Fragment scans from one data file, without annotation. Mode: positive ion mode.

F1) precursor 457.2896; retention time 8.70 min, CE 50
(153.1023,0.13)
(154.0863,1.00)
(155.0895,0.07)
(171.1128,0.26)
(172.0968,0.20)
(184.1206,0.06)
(196.1444,0.15)
(197.1285,0.12)
(214.1551,0.06)

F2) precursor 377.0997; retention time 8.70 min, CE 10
(313.2050,0.01)
(377.0996,1.00)

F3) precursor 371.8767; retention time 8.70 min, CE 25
(69.0701,0.05)
(70.0654,0.07)
(84.0446,0.06)
(84.0810,0.07)
(86.0966,1.00)
(87.1000,0.04)
(88.0395,0.08)
(102.0552,0.10)
(121.0286,0.12)
(129.1024,0.28)
(132.1021,0.23)
(196.0605,0.15)
(240.1343,0.11)

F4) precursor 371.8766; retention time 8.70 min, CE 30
(69.0701,0.05)
(70.0653,0.11)
(84.0446,0.09)
(84.0810,0.13)
(86.0966,1.00)
(87.1000,0.04)
(88.0395,0.10)
(102.0551,0.12)
(121.0285,0.17)
(129.1024,0.37)
(132.1020,0.18)
(169.0972,0.07)
(196.0605,0.09)
(240.1343,0.08)

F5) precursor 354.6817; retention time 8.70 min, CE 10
(72.0810,0.04)
(118.0864,0.11)
(129.1024,0.02)
(141.0659,0.04)
(159.0765,0.11)
(187.0714,0.47)
(188.0751,0.03)
(246.1812,0.02)
(316.1139,0.05)
(331.9160,0.02)
(345.6764,0.09)
(346.1779,0.03)
(354.6816,1.00)

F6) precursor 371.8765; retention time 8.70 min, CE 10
(86.0966,1.00)
(87.1000,0.05)
(132.1020,0.41)
(196.0605,0.29)
(247.1289,0.07)

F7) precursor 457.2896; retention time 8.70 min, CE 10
(448.2843,0.03)
(448.7860,0.01)
(457.2896,1.00)

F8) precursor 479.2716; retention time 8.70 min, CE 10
(478.7505,0.01)
(478.7906,0.01)
(479.2712,1.00)

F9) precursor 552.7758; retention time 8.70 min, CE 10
(552.2741,0.01)
(552.4691,0.01)
(552.7752,1.00)

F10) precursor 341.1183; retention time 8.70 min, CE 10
(176.0376,0.01)
(276.9544,0.02)
(294.9650,0.01)
(297.1544,0.07)
(341.1182,1.00)

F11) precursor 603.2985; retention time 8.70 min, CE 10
(214.1187,0.03)
(261.1447,0.01)
(343.1611,0.08)
(372.1765,0.01)
(390.1869,0.08)
(472.2036,0.14)
(473.2069,0.01)
(585.2864,0.02)
(586.1607,0.01)
(603.2980,1.00)

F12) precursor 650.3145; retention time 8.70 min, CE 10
(319.1248,0.01)
(390.1612,0.01)
(461.2395,0.01)
(518.2599,0.01)
(575.2822,0.01)
(650.3137,1.00)

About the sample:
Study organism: Homo sapiens
Dataset: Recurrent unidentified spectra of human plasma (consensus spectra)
